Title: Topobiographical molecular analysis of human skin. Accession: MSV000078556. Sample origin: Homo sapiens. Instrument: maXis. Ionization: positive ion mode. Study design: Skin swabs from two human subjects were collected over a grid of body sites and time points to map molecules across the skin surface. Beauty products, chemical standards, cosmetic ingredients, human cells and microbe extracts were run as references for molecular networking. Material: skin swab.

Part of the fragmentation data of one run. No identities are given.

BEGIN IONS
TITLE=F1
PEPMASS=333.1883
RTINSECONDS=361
149.059 100
253.214 41
105.032 19
254.221 10
119.089 9
106.038 9
331.187 9
151.112 8
159.116 7
243.144 7
150.063 6
END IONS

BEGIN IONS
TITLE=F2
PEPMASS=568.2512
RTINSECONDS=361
149.059 100
341.102 60
193.087 55
105.033 31
342.105 16
150.066 11
194.089 11
183.101 8
137.062 7
133.088 7
135.079 7
225.149 7
227.189 7
106.036 6
195.093 6
359.109 6
566.352 5
566.319 4
END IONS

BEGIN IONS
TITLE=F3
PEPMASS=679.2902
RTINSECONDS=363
365.134 100
337.106 61
366.139 29
338.107 15
186.104 9
337.206 8
435.081 8
185.124 8
314.058 8
473.278 8
313.132 7
199.126 7
406.769 7
441.290 7
173.125 7
369.159 7
529.148 7
581.254 7
END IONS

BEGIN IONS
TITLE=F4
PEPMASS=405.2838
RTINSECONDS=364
365.134 100
163.076 67
164.078 48
105.035 30
366.142 21
370.294 18
399.142 18
402.274 17
201.039 16
314.034 16
402.353 16
END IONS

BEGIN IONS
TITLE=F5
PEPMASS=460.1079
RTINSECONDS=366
191.106 100
135.081 25
309.207 20
163.074 19
173.096 15
310.042 14
107.046 12
323.162 12
105.034 10
334.014 10
106.039 9
192.109 8
336.049 8
338.046 8
374.053 7
193.111 7
362.129 6
122.095 6
END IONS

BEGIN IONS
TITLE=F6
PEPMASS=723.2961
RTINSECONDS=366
381.111 100
382.111 32
383.112 12
721.470 9
365.137 5
384.125 4
184.070 4
213.067 4
440.881 4
719.534 3
490.279 3
526.320 3
215.083 3
177.111 3
251.193 3
163.005 3
389.866 3
661.422 3
END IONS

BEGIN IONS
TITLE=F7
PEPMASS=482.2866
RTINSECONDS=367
312.735 100
141.115 97
444.097 91
112.090 78
177.998 78
101.095 75
164.077 72
448.364 72
251.161 69
163.109 66
173.096 66
142.060 63
249.183 63
480.263 63
179.138 59
192.119 59
221.155 59
245.095 59
END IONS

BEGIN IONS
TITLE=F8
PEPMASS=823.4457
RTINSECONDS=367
481.256 100
365.136 68
482.257 45
366.140 14
367.135 12
291.978 7
718.451 7
495.518 7
233.152 7
483.260 7
478.882 6
535.509 6
151.080 6
191.172 6
441.290 6
295.119 6
365.071 6
614.231 6
END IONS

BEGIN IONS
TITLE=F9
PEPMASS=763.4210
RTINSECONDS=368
421.232 100
422.236 21
365.134 13
423.240 6
366.141 4
221.057 4
321.146 4
146.983 3
END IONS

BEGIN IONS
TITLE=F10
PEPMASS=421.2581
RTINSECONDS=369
365.133 100
321.151 93
230.102 59
339.202 59
403.203 59
198.087 54
121.097 51
239.149 51
403.307 51
419.265 51
105.000 49
251.041 49
265.193 49
342.288 49
145.099 46
149.024 46
163.071 46
253.124 46
END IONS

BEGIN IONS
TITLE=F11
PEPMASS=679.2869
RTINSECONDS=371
365.137 100
337.105 46
366.143 19
367.135 13
338.107 7
260.173 7
601.429 7
221.057 6
243.904 6
297.233 6
288.193 6
399.269 6
421.271 6
665.432 6
469.234 5
525.176 5
600.412 5
119.084 5
END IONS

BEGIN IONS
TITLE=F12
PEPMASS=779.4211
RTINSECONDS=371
365.136 100
366.141 45
367.141 13
437.230 10
399.174 9
349.164 8
255.236 7
601.789 7
306.150 7
369.174 7
484.148 7
683.381 7
287.188 7
328.176 7
338.112 7
378.263 7
399.213 7
439.241 6
END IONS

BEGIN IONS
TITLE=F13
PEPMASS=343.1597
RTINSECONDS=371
163.075 100
105.034 59
164.079 16
341.262 9
165.082 8
106.036 7
109.095 5
95.086 5
126.099 5
240.223 3
END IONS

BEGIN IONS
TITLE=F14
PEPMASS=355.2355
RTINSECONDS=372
107.070 100
275.257 33
187.029 20
127.145 15
353.213 9
189.030 8
308.142 8
331.299 8
139.151 8
105.069 7
276.266 7
277.205 7
145.099 7
221.007 7
272.023 7
322.228 7
159.049 6
313.293 6
END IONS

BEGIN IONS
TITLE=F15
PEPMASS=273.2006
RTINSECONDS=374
255.173 100
197.130 65
256.174 28
157.103 27
225.128 24
226.127 22
129.070 19
182.111 19
198.134 18
217.198 17
235.202 13
212.156 12
124.127 12
95.088 11
171.096 11
244.137 11
257.186 11
257.253 11
END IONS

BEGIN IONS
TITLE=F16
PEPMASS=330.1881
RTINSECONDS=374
149.023 100
149.061 40
91.054 34
205.086 23
150.028 21
105.033 19
313.144 9
92.061 8
153.132 8
142.981 7
165.167 7
240.146 7
240.279 7
121.023 6
177.063 6
210.111 6
206.088 6
239.072 6
END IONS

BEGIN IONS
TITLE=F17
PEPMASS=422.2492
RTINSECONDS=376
341.266 100
342.269 24
407.338 14
341.112 10
399.161 8
106.048 7
221.143 7
226.940 7
228.936 7
105.030 7
341.160 7
296.032 6
END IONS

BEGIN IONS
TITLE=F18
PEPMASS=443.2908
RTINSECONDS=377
363.310 100
195.121 54
133.086 32
364.316 22
196.124 14
177.112 12
152.101 10
213.218 10
144.071 9
301.276 9
257.253 8
147.118 7
258.988 7
319.285 7
340.720 7
441.298 7
412.155 7
427.301 6
END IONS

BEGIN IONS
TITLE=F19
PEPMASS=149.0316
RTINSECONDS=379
121.029 100
105.032 69
END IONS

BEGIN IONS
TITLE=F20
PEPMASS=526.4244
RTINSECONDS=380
227.200 100
509.370 31
228.205 26
510.374 17
133.083 13
385.290 11
511.372 10
353.210 8
195.171 8
145.102 7
317.698 7
507.311 7
507.377 7
111.115 7
207.051 7
349.030 7
229.201 6
271.148 6
END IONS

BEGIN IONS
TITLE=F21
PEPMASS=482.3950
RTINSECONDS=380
227.200 100
228.204 19
465.340 18
141.114 16
177.112 12
466.337 9
401.262 9
155.112 7
429.307 7
297.082 6
134.092 6
402.286 6
375.207 6
411.151 6
301.161 6
185.925 5
188.100 5
396.200 5
END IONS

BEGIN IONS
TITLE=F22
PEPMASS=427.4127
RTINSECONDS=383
324.326 100
325.326 26
408.343 18
228.936 13
409.346 12
425.738 11
235.205 10
387.158 10
227.225 9
409.303 9
281.142 9
151.104 8
289.186 8
385.131 8
416.254 8
117.075 8
132.101 8
177.105 8
END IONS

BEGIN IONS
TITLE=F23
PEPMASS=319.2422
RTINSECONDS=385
283.260 100
265.251 75
143.109 60
145.085 60
162.100 60
153.127 58
237.106 55
247.241 55
258.160 55
138.132 53
239.180 53
151.092 50
189.122 50
223.206 50
229.189 48
257.186 48
125.098 43
285.239 40
END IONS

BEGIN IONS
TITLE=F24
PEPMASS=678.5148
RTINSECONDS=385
337.106 100
365.134 91
661.455 90
133.085 53
247.203 43
147.084 38
121.104 36
335.252 34
371.255 34
554.993 34
291.238 32
243.119 30
669.762 30
251.202 29
121.067 27
369.166 27
177.124 26
471.346 26
END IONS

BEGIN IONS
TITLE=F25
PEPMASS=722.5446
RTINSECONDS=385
706.475 100
705.488 92
379.142 82
621.361 80
252.170 52
320.756 50
662.353 48
130.970 46
357.186 46
121.062 44
144.083 44
146.023 44
235.138 44
716.859 44
717.131 44
147.051 42
234.069 42
511.061 42
END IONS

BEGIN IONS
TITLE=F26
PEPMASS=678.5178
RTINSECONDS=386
365.135 100
133.086 53
661.459 52
662.461 40
337.107 40
291.235 34
379.270 28
663.465 22
309.186 21
663.382 18
192.109 17
634.403 17
121.070 16
367.202 16
379.304 16
209.121 15
221.137 15
347.187 15
END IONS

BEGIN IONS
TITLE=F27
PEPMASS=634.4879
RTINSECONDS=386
617.421 100
339.159 64
337.106 43
177.110 39
492.293 34
618.428 32
335.257 30
491.287 27
108.053 20
119.102 19
149.098 19
104.061 18
162.135 18
103.053 18
121.065 18
219.170 18
230.150 18
309.197 18
END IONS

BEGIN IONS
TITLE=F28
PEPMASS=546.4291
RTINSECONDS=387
529.374 100
530.375 24
403.233 20
133.086 19
177.113 15
291.235 14
209.135 12
247.205 12
335.256 9
221.139 9
265.158 8
292.236 8
336.261 8
359.214 8
404.274 8
531.385 8
543.333 7
526.320 7
END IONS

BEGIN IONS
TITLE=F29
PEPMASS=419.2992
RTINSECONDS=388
273.155 100
254.141 70
105.034 60
221.137 58
339.158 58
359.241 58
182.109 55
372.167 53
134.089 50
214.120 50
337.111 50
413.844 50
163.070 48
226.138 48
372.689 48
376.217 48
388.180 48
402.286 48
END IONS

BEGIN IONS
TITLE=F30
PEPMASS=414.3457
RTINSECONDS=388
271.156 100
272.156 23
133.086 15
397.295 14
165.089 13
291.231 13
351.151 12
398.301 11
179.114 11
127.146 10
412.321 10
349.008 9
390.243 9
165.133 9
339.177 9
394.354 9
411.308 9
247.205 9
END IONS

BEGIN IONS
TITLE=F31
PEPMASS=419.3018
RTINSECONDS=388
163.075 100
105.032 36
99.056 30
164.077 30
136.918 22
324.108 20
333.187 19
135.047 19
177.119 19
293.134 19
121.065 18
274.152 18
322.932 18
141.108 17
245.191 17
384.339 17
412.264 17
213.145 16
END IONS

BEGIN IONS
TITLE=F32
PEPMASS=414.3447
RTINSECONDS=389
271.155 100
272.159 25
397.293 19
133.088 10
209.116 9
253.147 7
227.128 7
132.096 6
103.053 6
178.118 6
276.180 6
371.171 6
372.996 6
411.304 6
185.955 5
187.107 5
276.061 5
127.148 5
END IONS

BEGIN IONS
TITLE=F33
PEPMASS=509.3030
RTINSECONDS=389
507.332 100
429.318 63
430.319 30
431.325 8
495.385 8
409.341 8
407.329 6
105.075 5
109.099 5
205.118 5
227.132 5
326.220 5
438.134 5
270.036 5
464.110 5
107.082 5
129.045 5
155.062 5
END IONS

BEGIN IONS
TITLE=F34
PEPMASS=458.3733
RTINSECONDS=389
441.321 100
315.181 93
316.182 26
442.322 21
209.119 12
133.085 9
227.126 9
291.233 8
165.091 8
336.265 7
221.136 6
443.323 5
191.109 4
334.197 4
369.163 4
110.105 4
319.227 4
202.969 4
END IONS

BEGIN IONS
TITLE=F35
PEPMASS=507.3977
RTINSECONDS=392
498.857 100
499.357 70
501.336 62
429.318 37
133.087 32
499.854 24
502.336 21
501.830 19
406.253 19
265.158 18
414.752 17
333.188 16
505.863 16
417.245 14
314.252 14
406.744 14
177.111 13
371.159 12
END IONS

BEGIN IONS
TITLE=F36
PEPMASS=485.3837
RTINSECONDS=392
476.843 100
477.345 39
479.317 25
477.844 19
133.085 15
221.136 13
482.400 12
407.335 12
393.241 12
479.820 12
392.751 11
313.746 10
177.110 9
465.377 8
121.102 8
483.840 8
213.222 7
301.271 7
END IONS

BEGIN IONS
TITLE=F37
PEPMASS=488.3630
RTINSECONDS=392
477.345 100
485.354 67
486.355 54
476.843 53
479.320 50
485.858 47
479.821 43
133.085 34
477.845 30
478.353 24
221.136 18
289.158 16
392.753 16
177.113 16
407.335 14
199.123 14
393.252 13
134.090 13
END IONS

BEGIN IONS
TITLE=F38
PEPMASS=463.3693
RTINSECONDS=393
454.830 100
457.307 52
455.331 49
370.737 21
455.828 20
457.809 20
133.086 12
362.224 9
456.329 8
294.207 8
458.311 7
371.237 7
446.822 6
177.113 6
373.212 6
239.147 6
357.770 6
362.723 5
END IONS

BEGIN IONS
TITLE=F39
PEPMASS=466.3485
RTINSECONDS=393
457.308 100
454.830 70
455.330 59
463.843 51
457.811 44
133.085 31
463.344 31
455.828 31
373.207 26
458.315 19
446.313 18
177.113 16
298.170 15
333.192 15
456.341 14
265.169 13
451.372 13
257.245 11
END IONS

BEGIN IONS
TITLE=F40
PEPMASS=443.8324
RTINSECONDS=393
432.817 100
435.295 88
435.796 49
433.316 48
351.200 39
133.086 29
441.329 27
441.834 25
433.820 24
436.297 23
177.114 23
243.152 20
442.331 20
221.136 17
362.224 17
340.712 16
257.245 16
424.307 15
END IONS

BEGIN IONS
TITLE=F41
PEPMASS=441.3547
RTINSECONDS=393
432.815 100
435.293 60
433.319 39
340.212 20
435.792 19
433.816 19
133.085 15
351.201 14
421.352 10
434.324 9
424.298 8
348.724 7
135.042 7
210.115 7
213.220 7
265.170 6
439.387 6
377.200 6
END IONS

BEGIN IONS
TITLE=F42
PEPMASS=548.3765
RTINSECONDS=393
451.364 100
468.391 71
133.085 20
469.390 19
546.401 18
452.365 16
283.178 15
473.337 12
529.371 11
548.378 11
470.392 10
530.379 10
453.362 10
257.248 9
451.488 9
153.093 8
215.109 8
545.352 8
END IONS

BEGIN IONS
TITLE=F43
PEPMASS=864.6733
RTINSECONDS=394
847.601 100
177.113 26
848.607 25
849.602 19
265.162 18
283.262 17
861.601 17
759.462 16
301.277 15
395.215 14
114.064 14
117.089 13
133.065 13
298.166 13
375.261 13
283.179 12
309.190 12
395.282 12
END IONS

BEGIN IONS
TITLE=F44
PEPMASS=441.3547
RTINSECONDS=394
432.818 100
433.319 57
435.294 38
435.799 21
351.198 21
133.082 19
433.817 17
348.718 16
340.207 13
199.128 10
422.358 10
421.350 10
349.227 9
434.313 9
258.245 9
301.276 8
338.232 8
438.377 7
END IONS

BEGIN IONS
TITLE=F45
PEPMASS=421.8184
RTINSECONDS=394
413.280 100
413.784 31
410.802 30
411.303 24
329.184 22
420.280 22
232.128 17
318.195 17
133.087 16
243.150 14
169.192 11
411.805 11
419.279 11
188.101 10
166.095 10
257.247 9
371.226 8
419.322 8
END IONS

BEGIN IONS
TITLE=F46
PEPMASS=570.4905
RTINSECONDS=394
553.430 100
554.436 60
371.223 26
261.168 16
133.087 15
555.428 14
446.954 12
207.135 11
270.837 11
480.803 11
177.114 10
283.169 10
309.185 10
509.979 10
522.205 10
213.221 9
243.164 9
269.184 9
END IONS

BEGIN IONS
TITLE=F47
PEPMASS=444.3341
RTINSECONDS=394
435.294 100
444.336 68
433.317 58
351.201 51
232.128 48
435.795 43
441.322 38
432.820 37
436.298 31
434.320 28
333.186 22
348.715 22
177.112 20
441.819 20
315.162 18
349.231 17
338.243 17
133.089 16
END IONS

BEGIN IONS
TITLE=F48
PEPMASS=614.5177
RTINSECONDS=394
597.454 100
598.470 37
415.245 31
499.353 30
533.348 26
233.065 24
315.291 24
595.451 24
598.455 23
89.062 20
353.218 17
533.758 17
612.680 17
446.282 16
139.151 15
287.177 15
107.084 15
142.935 14
END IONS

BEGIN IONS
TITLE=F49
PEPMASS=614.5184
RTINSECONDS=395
597.458 100
598.456 49
415.257 35
177.113 35
337.103 25
233.068 23
315.286 21
221.138 20
265.109 18
599.459 18
234.075 17
251.077 16
269.249 15
534.339 14
133.087 13
259.084 13
263.151 13
271.264 13
END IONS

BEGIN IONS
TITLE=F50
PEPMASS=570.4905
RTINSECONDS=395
553.431 100
371.227 38
177.112 31
554.440 31
133.083 23
315.290 21
568.433 17
556.441 16
509.415 14
555.448 14
111.119 13
568.304 13
122.102 12
143.104 12
332.226 12
465.288 12
243.153 11
478.121 11
END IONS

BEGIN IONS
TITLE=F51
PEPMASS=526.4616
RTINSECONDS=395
509.404 100
327.201 27
510.407 27
133.087 26
271.265 19
177.110 13
315.281 13
221.139 12
511.413 11
509.350 10
428.253 9
214.768 9
103.037 8
222.149 8
439.229 8
517.812 8
227.237 8
243.156 8
END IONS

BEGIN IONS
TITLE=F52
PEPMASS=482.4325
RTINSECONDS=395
465.380 100
133.086 30
283.175 30
466.378 25
284.185 23
315.289 10
134.090 9
450.782 9
271.263 8
421.349 8
295.700 8
177.109 7
343.242 7
97.101 7
126.918 7
217.088 7
221.138 7
279.235 7
END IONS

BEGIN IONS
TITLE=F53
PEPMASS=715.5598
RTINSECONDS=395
133.085 100
177.111 92
301.272 89
257.248 69
221.137 49
205.144 40
309.188 33
283.176 32
302.280 30
263.151 27
215.163 24
134.090 23
157.122 23
206.145 23
273.210 23
117.089 22
713.451 21
265.161 20
END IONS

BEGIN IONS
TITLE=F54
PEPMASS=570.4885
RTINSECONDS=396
553.431 100
554.435 45
371.230 35
221.138 19
403.335 15
177.113 14
133.087 13
353.224 13
555.437 12
535.408 12
183.207 11
509.404 10
510.404 10
309.187 9
301.274 9
271.265 8
465.375 8
315.288 8
END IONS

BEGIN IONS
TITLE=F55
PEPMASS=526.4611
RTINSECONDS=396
509.405 100
510.405 31
327.199 30
177.111 20
133.085 13
265.163 12
271.264 11
328.204 11
221.136 10
245.139 10
315.288 9
222.140 9
492.370 9
213.113 9
323.822 8
225.218 8
339.151 8
511.409 8
END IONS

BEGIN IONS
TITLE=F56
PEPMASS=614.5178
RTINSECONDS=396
597.458 100
133.086 56
598.464 46
231.193 36
533.347 34
115.109 33
173.152 29
271.266 28
117.094 26
233.170 25
499.362 25
177.113 21
371.229 21
415.251 21
265.167 20
593.357 19
337.112 18
204.154 17
END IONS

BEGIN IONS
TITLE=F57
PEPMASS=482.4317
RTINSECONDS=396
465.377 100
466.382 42
283.175 36
133.086 36
284.175 15
177.112 14
221.139 12
444.097 11
315.289 11
271.263 11
467.382 10
265.160 9
338.082 9
135.116 8
183.203 8
213.139 8
353.213 8
178.112 7
END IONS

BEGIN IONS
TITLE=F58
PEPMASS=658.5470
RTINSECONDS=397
561.397 100
641.487 60
562.402 49
642.489 16
382.031 12
261.843 10
445.782 10
533.345 10
563.403 10
577.369 9
642.572 9
145.017 8
175.098 8
177.121 8
449.316 8
157.136 8
168.110 8
256.842 8
END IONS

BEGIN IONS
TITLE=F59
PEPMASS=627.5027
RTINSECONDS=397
133.086 100
177.112 90
257.247 81
301.275 68
221.139 43
213.223 33
169.195 32
265.162 29
459.280 24
117.091 20
309.193 20
178.116 20
131.069 16
161.113 15
175.094 15
327.199 14
460.286 14
205.142 14
END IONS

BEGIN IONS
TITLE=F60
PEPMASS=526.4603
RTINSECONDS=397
509.402 100
327.202 57
510.407 29
221.138 23
177.109 18
271.263 14
272.266 13
494.310 13
133.085 13
283.187 10
316.294 10
328.202 10
315.288 9
210.114 8
326.903 8
125.130 8
265.164 8
135.074 7
END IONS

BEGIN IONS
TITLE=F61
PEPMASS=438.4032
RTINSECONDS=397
421.351 100
239.150 32
133.087 30
177.112 12
240.154 12
422.357 11
134.088 8
183.209 8
125.132 7
107.084 7
152.101 7
176.992 7
195.121 7
221.136 7
333.292 7
391.886 7
109.099 7
227.236 7
END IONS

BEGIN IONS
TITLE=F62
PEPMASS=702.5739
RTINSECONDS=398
605.420 100
685.509 58
606.424 31
587.418 27
612.173 16
553.427 16
129.052 15
293.693 15
295.156 15
533.322 15
700.521 15
315.281 14
321.134 14
146.090 13
202.125 13
317.295 13
397.237 13
530.804 13
END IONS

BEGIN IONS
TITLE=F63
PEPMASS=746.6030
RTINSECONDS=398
729.532 100
177.127 65
649.453 65
283.258 56
730.538 51
731.543 46
742.545 44
309.194 43
419.277 41
133.088 40
115.077 37
265.167 37
408.985 37
305.162 35
482.496 35
742.838 35
127.146 33
402.166 33
END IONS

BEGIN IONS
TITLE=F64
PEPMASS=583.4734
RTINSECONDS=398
133.085 100
177.112 56
257.248 44
415.252 30
221.140 24
301.274 23
265.165 21
213.222 19
327.202 15
371.223 14
117.091 13
258.248 13
283.176 11
539.415 11
169.196 10
416.258 10
310.197 10
161.118 9
END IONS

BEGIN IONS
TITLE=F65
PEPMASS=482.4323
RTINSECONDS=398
465.380 100
283.176 48
466.381 47
133.086 28
467.382 15
177.112 9
265.172 8
222.135 7
87.047 6
384.729 6
175.135 6
386.427 6
199.121 5
298.132 5
157.064 5
159.101 5
169.930 5
284.174 5
END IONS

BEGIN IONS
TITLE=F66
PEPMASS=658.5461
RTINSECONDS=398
561.397 100
641.484 60
562.403 46
133.088 35
642.483 32
577.380 31
374.268 28
271.258 27
415.239 27
583.444 27
251.090 26
396.307 26
489.306 26
656.490 26
543.086 25
231.165 24
365.138 24
405.174 24
END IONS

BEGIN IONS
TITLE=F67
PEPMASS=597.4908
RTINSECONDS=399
583.442 100
584.443 25
177.111 17
415.255 16
257.248 13
133.085 13
221.138 12
115.112 8
301.274 8
231.193 7
173.155 7
539.416 7
265.166 6
258.254 5
213.222 5
416.265 5
161.115 4
495.396 4
END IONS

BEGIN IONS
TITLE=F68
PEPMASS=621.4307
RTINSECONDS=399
619.438 100
177.112 5
540.419 4
619.367 4
265.161 4
342.767 4
257.237 4
577.361 4
539.422 4
551.407 4
215.135 3
100.987 3
105.069 3
259.170 3
307.187 3
519.342 3
582.362 3
276.154 3
END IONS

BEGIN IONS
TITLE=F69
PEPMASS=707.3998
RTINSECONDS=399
587.415 100
588.412 39
365.136 29
627.470 26
239.088 19
703.521 17
703.572 16
605.418 15
704.541 14
266.224 13
481.562 13
267.133 12
287.152 12
629.512 12
133.101 11
419.783 11
584.043 11
142.933 11
END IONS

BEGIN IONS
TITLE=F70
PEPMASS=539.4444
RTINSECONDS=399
133.087 100
177.112 66
257.246 53
371.225 47
327.198 32
169.193 30
301.275 30
213.221 27
221.137 21
239.150 15
214.223 15
117.088 14
265.165 13
495.389 12
309.190 11
439.244 11
530.367 10
178.115 10
END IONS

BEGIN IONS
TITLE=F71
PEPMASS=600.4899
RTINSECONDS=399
583.441 100
584.444 29
177.110 25
133.086 22
309.187 17
415.252 16
585.448 16
173.153 12
265.165 11
117.089 9
221.143 9
115.110 9
239.146 9
231.195 8
257.248 8
258.251 8
398.241 8
353.218 7
END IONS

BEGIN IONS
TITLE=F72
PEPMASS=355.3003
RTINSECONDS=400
216.845 100
324.331 90
353.282 79
296.288 76
315.879 76
182.069 72
188.016 69
262.152 69
331.303 66
353.200 66
END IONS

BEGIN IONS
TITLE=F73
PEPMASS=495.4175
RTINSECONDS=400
133.087 100
177.112 74
327.201 35
257.244 34
301.271 29
213.223 25
169.194 24
221.137 22
452.363 22
239.150 20
451.361 20
283.175 15
302.278 14
232.127 14
395.222 14
328.205 13
407.333 13
161.114 12
END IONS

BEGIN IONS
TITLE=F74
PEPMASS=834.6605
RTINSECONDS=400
737.501 100
738.514 48
719.487 41
817.602 30
818.591 28
827.034 25
315.286 23
739.528 21
732.535 21
113.064 18
177.115 18
89.056 18
117.087 18
530.346 18
221.134 17
183.098 16
490.261 16
131.072 16
END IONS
